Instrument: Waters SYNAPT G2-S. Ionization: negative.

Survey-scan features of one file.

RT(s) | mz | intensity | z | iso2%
598 | 432.193 | 5.8e2 | - | -
598 | 348.884 | 5.3e2 | - | -
598 | 798.714 | 4.8e2 | - | -
598 | 416.873 | 4.4e2 | - | -
598 | 332.844 | 4.3e2 | - | -
598 | 730.721 | 3.9e2 | - | -
598 | 752.732 | 3.8e2 | - | -
598 | 484.792 | 3.5e2 | - | -
598 | 528.852 | 3.4e2 | - | -
598 | 238.814 | 2.9e2 | - | -
598 | 317.953 | 2.6e2 | - | -
602 | 101.934 | 1.1e3 | - | -
602 | 306.823 | 8.4e2 | - | -
602 | 584.792 | 5.1e2 | - | -
602 | 134.061 | 5.0e2 | - | -
602 | 312.835 | 4.2e2 | - | -
602 | 736.755 | 3.7e2 | - | -
602 | 239.067 | 3.1e2 | - | -
602 | 840.701 | 2.9e2 | - | -
602 | 176.896 | 2.9e2 | - | -
602 | 664.828 | 2.6e2 | - | -
602 | 228.902 | 2.1e2 | - | -
605 | 374.811 | 3.7e2 | - | -
605 | 296.889 | 3.4e2 | - | -
605 | 184.916 | 2.8e2 | - | -
605 | 606.870 | 2.6e2 | - | -
605 | 348.816 | 1.9e2 | - | -
605 | 684.742 | 1.6e2 | - | -
613 | 135.895 | 5.1e2 | - | -
613 | 294.182 | 2.6e2 | - | -
613 | 516.803 | 2.1e2 | - | -
613 | 705.808 | 1.8e2 | - | -
613 | 537.887 | 1.8e2 | - | -
618 | 365.139 | 8.7e2 | 1 | -
618 | 183.013 | 5.0e2 | - | -
618 | 141.924 | 4.9e2 | - | -
618 | 806.733 | 4.6e2 | - | -
618 | 236.959 | 3.7e2 | - | -
618 | 730.815 | 3.6e2 | - | -
618 | 202.881 | 2.1e2 | - | -
622 | 333.135 | 1.5e3 | 1 | -
622 | 672.856 | 9.5e2 | - | -
622 | 145.924 | 6.7e2 | - | -
622 | 500.837 | 5.2e2 | - | -
622 | 132.900 | 4.0e2 | - | -
622 | 820.705 | 3.5e2 | - | -
622 | 250.964 | 3.1e2 | - | -
622 | 736.743 | 3.0e2 | - | -
622 | 832.666 | 2.7e2 | - | -
622 | 266.879 | 2.2e2 | - | -
622 | 338.868 | 2.1e2 | - | -
626 | 201.859 | 4.7e2 | - | -
626 | 376.906 | 3.4e2 | - | -
626 | 333.924 | 2.6e2 | - | -
626 | 616.761 | 2.2e2 | - | -
626 | 726.725 | 2.1e2 | - | -
626 | 732.735 | 1.8e2 | - | -
626 | 825.800 | 1.8e2 | - | -
626 | 328.905 | 1.8e2 | - | -
626 | 521.909 | 1.6e2 | - | -
630 | 280.897 | 4.8e2 | 1 | -
630 | 798.798 | 4.3e2 | - | -
630 | 560.800 | 2.8e2 | - | -
633 | 654.793 | 2.9e2 | - | -
633 | 490.819 | 2.6e2 | - | -
633 | 644.762 | 2.5e2 | - | -
633 | 800.720 | 2.3e2 | - | -
633 | 605.876 | 2.3e2 | - | -
633 | 263.104 | 1.7e2 | - | -
633 | 826.724 | 1.6e2 | - | -
638 | 267.900 | 6.5e2 | - | -
638 | 102.932 | 4.1e2 | - | -
638 | 748.791 | 2.9e2 | - | -
638 | 132.868 | 2.5e2 | - | -
642 | 128.928 | 8.5e2 | - | -
642 | 432.847 | 5.4e2 | - | -
642 | 402.906 | 3.7e2 | - | -
642 | 646.855 | 2.3e2 | - | -
642 | 233.972 | 2.1e2 | - | -
642 | 426.828 | 2.1e2 | - | -
646 | 324.889 | 4.1e2 | - | -
646 | 698.781 | 3.0e2 | - | -
646 | 596.843 | 2.8e2 | - | -
646 | 782.730 | 2.8e2 | - | -
646 | 808.838 | 2.5e2 | - | -
646 | 374.819 | 2.3e2 | - | -
646 | 574.768 | 2.2e2 | - | -
646 | 263.961 | 2.1e2 | - | -
646 | 398.880 | 1.7e2 | - | -
650 | 690.836 | 2.8e2 | - | -
650 | 386.936 | 2.1e2 | - | -
650 | 296.887 | 1.8e2 | - | -
650 | 646.764 | 1.6e2 | - | -
650 | 125.098 | 1.4e2 | - | -
654 | 842.778 | 4.7e2 | - | -
654 | 656.886 | 4.4e2 | - | -
654 | 758.816 | 3.3e2 | - | -
654 | 732.811 | 2.7e2 | - | -
654 | 830.657 | 2.7e2 | - | -
654 | 770.704 | 2.7e2 | - | -
654 | 664.823 | 2.3e2 | - | -
654 | 801.763 | 1.8e2 | - | -
654 | 233.154 | 1.8e2 | - | -
658 | 696.772 | 4.4e2 | - | -
658 | 730.820 | 3.5e2 | - | -
658 | 395.889 | 3.5e2 | - | -
658 | 328.809 | 3.3e2 | - | -
658 | 318.952 | 3.1e2 | - | -
658 | 798.704 | 2.3e2 | - | -
658 | 334.915 | 2.0e2 | - | -
658 | 576.774 | 2.0e2 | - | -
658 | 337.204 | 2.0e2 | - | -
661 | 142.929 | 4.4e2 | - | -
661 | 121.030 | 4.0e2 | - | -
661 | 537.885 | 3.2e2 | - | -
661 | 805.747 | 2.8e2 | - | -
661 | 144.045 | 2.6e2 | - | -
661 | 586.807 | 2.5e2 | - | -
661 | 532.796 | 2.3e2 | - | -
661 | 680.791 | 2.1e2 | - | -
661 | 181.992 | 2.0e2 | - | -
666 | 794.707 | 4.4e2 | - | -
666 | 714.758 | 2.1e2 | - | -
670 | 830.747 | 6.2e2 | - | -
670 | 738.753 | 3.7e2 | - | -
670 | 112.052 | 2.6e2 | - | -
670 | 516.807 | 2.5e2 | - | -
670 | 705.809 | 2.4e2 | - | -
670 | 129.929 | 2.1e2 | - | -
674 | 722.772 | 5.0e2 | - | -
674 | 237.944 | 3.8e2 | - | -
674 | 402.904 | 3.7e2 | - | -
674 | 841.781 | 3.1e2 | - | -
674 | 239.067 | 2.8e2 | - | -
674 | 233.973 | 2.5e2 | - | -
674 | 263.909 | 2.5e2 | - | -
674 | 444.890 | 2.4e2 | - | -
674 | 766.756 | 2.2e2 | - | -
674 | 203.942 | 2.0e2 | - | -
674 | 107.051 | 1.9e2 | - | -
678 | 808.827 | 4.3e2 | - | -
678 | 469.901 | 2.6e2 | - | -
678 | 705.819 | 1.7e2 | - | -
678 | 815.783 | 1.6e2 | - | -
678 | 311.202 | 1.5e2 | - | -
683 | 246.038 | 4.7e2 | - | -
683 | 764.757 | 4.5e2 | - | -
683 | 292.985 | 3.5e2 | - | -
683 | 271.066 | 3.1e2 | - | -
683 | 125.929 | 2.8e2 | - | -
686 | 178.051 | 1.5e3 | - | -
686 | 684.747 | 2.2e2 | - | -
686 | 820.707 | 2.0e2 | - | -
686 | 763.766 | 1.7e2 | - | -
689 | 584.799 | 6.7e2 | - | -
689 | 689.831 | 3.3e2 | - | -
689 | 408.851 | 2.6e2 | - | -
689 | 660.732 | 1.9e2 | - | -
689 | 798.719 | 1.8e2 | - | -
689 | 346.957 | 1.5e2 | - | -
694 | 836.692 | 2.4e2 | - | -
694 | 434.857 | 2.0e2 | - | -
694 | 182.920 | 1.3e2 | - | -
698 | 381.231 | 1.3e3 | - | -
698 | 485.876 | 2.9e2 | - | -
698 | 321.209 | 2.7e2 | - | -
698 | 578.867 | 2.1e2 | - | -
698 | 740.752 | 1.9e2 | - | -
702 | 364.868 | 4.7e2 | - | -
702 | 726.726 | 4.4e2 | - | -
702 | 670.768 | 3.6e2 | - | -
702 | 596.837 | 3.1e2 | - | -
702 | 605.873 | 2.5e2 | - | -
702 | 826.801 | 2.3e2 | - | -
702 | 737.757 | 2.2e2 | - | -
706 | 538.881 | 3.1e2 | - | -
706 | 768.711 | 2.6e2 | - | -
706 | 840.740 | 2.6e2 | - | -
706 | 358.844 | 2.3e2 | - | -
706 | 810.751 | 1.8e2 | - | -
711 | 213.015 | 7.8e2 | - | -
711 | 814.767 | 4.8e2 | - | -
711 | 684.741 | 3.0e2 | - | -
711 | 333.938 | 2.6e2 | - | -
711 | 812.682 | 2.5e2 | - | -
711 | 616.760 | 2.5e2 | - | -
711 | 848.735 | 2.5e2 | - | -
711 | 183.017 | 2.5e2 | - | -
711 | 767.779 | 2.1e2 | - | -
711 | 112.052 | 1.5e2 | - | -
714 | 558.799 | 6.0e2 | - | -
714 | 642.765 | 3.4e2 | - | -
714 | 296.872 | 3.1e2 | - | -
714 | 340.864 | 2.7e2 | - | -
714 | 236.962 | 2.3e2 | - | -
714 | 172.958 | 1.8e2 | - | -
714 | 258.915 | 1.4e2 | - | -
717 | 311.201 | 3.6e2 | - | -
717 | 376.903 | 3.6e2 | - | -
717 | 265.950 | 2.5e2 | - | -
717 | 773.786 | 2.5e2 | - | -
717 | 521.913 | 1.8e2 | - | -
717 | 739.759 | 1.7e2 | - | -
717 | 791.768 | 1.3e2 | - | -
722 | 360.971 | 2.7e2 | - | -
722 | 341.003 | 2.4e2 | - | -
722 | 831.745 | 1.7e2 | - | -
722 | 815.775 | 1.6e2 | - | -
726 | 680.797 | 4.7e2 | - | -
726 | 220.955 | 4.1e2 | - | -
726 | 806.727 | 3.7e2 | - | -
726 | 722.786 | 2.8e2 | - | -
726 | 622.851 | 2.6e2 | - | -
726 | 270.879 | 2.3e2 | - | -
726 | 826.727 | 2.3e2 | - | -
726 | 129.928 | 2.1e2 | - | -
726 | 798.703 | 1.8e2 | - | -
730 | 321.173 | 1.4e3 | - | -
730 | 322.176 | 5.0e2 | - | -
730 | 600.786 | 3.0e2 | - | -
730 | 151.012 | 2.7e2 | - | -
730 | 518.818 | 2.7e2 | - | -
730 | 136.864 | 2.4e2 | - | -
730 | 847.720 | 2.3e2 | - | -
730 | 806.785 | 2.3e2 | - | -
730 | 167.033 | 2.3e2 | - | -
730 | 764.750 | 2.2e2 | - | -
734 | 516.812 | 3.3e2 | - | -
734 | 485.870 | 2.8e2 | - | -
734 | 831.758 | 2.6e2 | - | -
734 | 537.891 | 2.5e2 | - | -
734 | 653.792 | 2.4e2 | - | -
734 | 326.902 | 1.7e2 | - | -
734 | 137.892 | 1.5e2 | - | -
739 | 256.902 | 3.2e2 | - | -
739 | 197.992 | 2.8e2 | - | -
739 | 576.773 | 2.6e2 | - | -
739 | 816.778 | 2.6e2 | - | -
739 | 844.752 | 2.3e2 | - | -
739 | 280.897 | 1.8e2 | - | -
742 | 324.889 | 5.6e2 | - | -
742 | 778.733 | 5.2e2 | - | -
742 | 406.854 | 5.2e2 | - | -
742 | 710.748 | 4.7e2 | - | -
742 | 338.866 | 4.0e2 | - | -
742 | 810.685 | 3.0e2 | - | -
742 | 810.757 | 2.5e2 | - | -
742 | 225.054 | 2.5e2 | - | -
742 | 794.726 | 2.2e2 | - | -
742 | 808.739 | 2.0e2 | - | -
742 | 171.066 | 1.6e2 | - | -
745 | 356.155 | 3.0e2 | - | -
745 | 737.764 | 3.0e2 | - | -
745 | 144.045 | 2.9e2 | - | -
745 | 213.036 | 2.7e2 | - | -
745 | 837.691 | 2.1e2 | - | -
745 | 714.840 | 1.8e2 | - | -
745 | 680.843 | 1.4e2 | - | -
750 | 114.990 | 2.7e2 | - | -
750 | 172.941 | 2.6e2 | - | -
750 | 664.827 | 2.4e2 | - | -
750 | 660.734 | 2.3e2 | - | -
750 | 534.795 | 1.9e2 | - | -
750 | 422.825 | 1.8e2 | - | -
754 | 136.892 | 1.3e3 | - | -
754 | 848.766 | 4.0e2 | - | -
754 | 212.002 | 1.9e2 | - | -
754 | 181.001 | 1.8e2 | - | -
758 | 134.007 | 5.4e2 | - | -
758 | 364.871 | 3.8e2 | - | -
758 | 574.776 | 3.3e2 | - | -
758 | 849.727 | 2.3e2 | - | -
758 | 256.910 | 2.2e2 | - | -
758 | 185.007 | 1.7e2 | - | -
758 | 281.924 | 1.6e2 | - | -
762 | 425.255 | 5.7e2 | - | -
762 | 642.761 | 5.2e2 | - | -
762 | 323.168 | 3.7e2 | - | -
762 | 136.040 | 1.7e2 | - | -
762 | 275.025 | 1.6e2 | - | -
762 | 735.068 | 1.4e2 | - | -
767 | 804.744 | 6.7e2 | - | -
767 | 780.737 | 5.0e2 | - | -
767 | 209.079 | 4.8e2 | - | -
767 | 515.129 | 4.7e2 | - | -
767 | 447.143 | 3.9e2 | - | -
767 | 239.068 | 3.9e2 | - | -
767 | 187.097 | 3.8e2 | - | -
767 | 714.749 | 2.5e2 | - | -
767 | 145.950 | 2.1e2 | - | -
767 | 812.678 | 2.0e2 | - | -
767 | 360.974 | 2.0e2 | - | -
767 | 667.074 | 1.7e2 | - | -
767 | 485.884 | 1.5e2 | - | -
770 | 157.012 | 1.0e3 | - | -
770 | 321.210 | 9.5e2 | - | -
770 | 778.738 | 9.2e2 | - | -
770 | 196.024 | 4.7e2 | - | -
770 | 490.814 | 4.2e2 | - | -
770 | 377.162 | 4.0e2 | - | -
770 | 599.088 | 3.9e2 | - | -
770 | 820.724 | 3.9e2 | - | -
770 | 356.160 | 2.9e2 | - | -
770 | 182.921 | 2.6e2 | - | -
770 | 165.041 | 2.5e2 | - | -
770 | 207.934 | 2.1e2 | - | -
770 | 244.974 | 2.0e2 | - | -
774 | 395.130 | 4.7e2 | - | -
774 | 491.358 | 4.7e2 | - | -
774 | 369.127 | 2.9e2 | - | -
774 | 780.773 | 2.5e2 | - | -
774 | 264.880 | 2.3e2 | - | -
774 | 278.970 | 2.0e2 | - | -
778 | 104.954 | 6.8e2 | - | -
778 | 351.221 | 6.3e2 | - | -
778 | 138.020 | 5.1e2 | - | -
778 | 789.776 | 3.9e2 | - | -
778 | 569.843 | 3.6e2 | - | -
778 | 142.996 | 3.2e2 | - | -
778 | 683.053 | 2.2e2 | - | -
782 | 560.801 | 2.6e2 | - | -
786 | 397.887 | 3.0e2 | - | -
790 | 254.908 | 7.6e2 | - | -
790 | 183.013 | 6.4e2 | - | -
790 | 135.894 | 5.4e2 | - | -
790 | 752.728 | 4.8e2 | - | -
790 | 531.102 | 3.7e2 | - | -
790 | 350.895 | 3.7e2 | - | -
790 | 417.896 | 3.0e2 | - | -
790 | 307.194 | 3.0e2 | - | -
790 | 768.702 | 2.6e2 | - | -
790 | 726.715 | 2.6e2 | - | -
790 | 583.115 | 2.4e2 | - | -
790 | 599.093 | 2.2e2 | - | -
790 | 602.779 | 1.6e2 | - | -
795 | 265.874 | 1.7e3 | - | -
795 | 584.804 | 1.3e3 | - | -
795 | 280.907 | 1.3e3 | - | -
795 | 293.179 | 1.2e3 | - | -
795 | 129.976 | 1.1e3 | - | -
795 | 432.855 | 1.1e3 | - | -
795 | 334.920 | 8.6e2 | - | -
795 | 612.813 | 8.0e2 | - | -
795 | 710.750 | 7.6e2 | - | -
795 | 516.819 | 7.5e2 | - | -
795 | 502.843 | 7.2e2 | - | -
795 | 794.709 | 6.3e2 | - | -
795 | 401.912 | 5.5e2 | - | -
795 | 796.710 | 5.3e2 | - | -
795 | 822.715 | 5.0e2 | - | -
795 | 596.836 | 5.0e2 | - | -
795 | 644.761 | 3.6e2 | - | -
795 | 782.732 | 2.7e2 | - | -
795 | 826.734 | 2.6e2 | - | -
795 | 381.153 | 2.6e2 | - | -
795 | 296.873 | 2.5e2 | - | -
795 | 801.767 | 2.4e2 | - | -
795 | 840.238 | 2.2e2 | - | -
798 | 394.886 | 1.7e3 | 1 | 57
798 | 610.815 | 1.6e3 | - | -
798 | 736.749 | 1.5e3 | - | -
798 | 790.765 | 1.3e3 | - | -
798 | 470.897 | 1.2e3 | - | -
798 | 846.723 | 1.1e3 | - | -
798 | 196.947 | 1.0e3 | - | -
798 | 626.788 | 1.0e3 | - | -
798 | 668.763 | 1.0e3 | - | -
798 | 542.827 | 1.0e3 | - | -
798 | 778.732 | 9.9e2 | - | -
798 | 806.738 | 9.6e2 | - | -
798 | 780.733 | 8.3e2 | - | -
798 | 848.764 | 7.9e2 | - | -
798 | 570.829 | 7.5e2 | - | -
798 | 132.868 | 7.5e2 | - | -
798 | 654.790 | 6.9e2 | - | -
798 | 128.959 | 6.7e2 | - | -
798 | 820.714 | 6.4e2 | - | -
798 | 469.899 | 6.3e2 | - | -
798 | 628.786 | 6.2e2 | - | -
798 | 333.926 | 5.9e2 | - | -
798 | 265.950 | 5.3e2 | - | -
798 | 267.872 | 5.2e2 | - | -
798 | 673.859 | 4.9e2 | - | -
798 | 822.759 | 4.6e2 | - | -
798 | 836.683 | 4.1e2 | - | -
798 | 476.838 | 3.8e2 | - | -
798 | 841.283 | 3.6e2 | - | -
802 | 474.840 | 8.2e2 | - | -
802 | 114.990 | 4.2e2 | - | -
802 | 342.872 | 3.3e2 | - | -
807 | 102.933 | 1.7e3 | - | -
810 | 200.880 | 1.7e3 | - | -
810 | 194.905 | 1.7e3 | - | -
810 | 135.971 | 1.2e3 | - | -
810 | 421.225 | 1.2e3 | - | -
810 | 279.613 | 9.3e2 | - | -
810 | 336.856 | 6.0e2 | - | -
810 | 353.199 | 4.7e2 | - | -
810 | 235.909 | 4.6e2 | - | -
810 | 392.848 | 3.9e2 | - | -
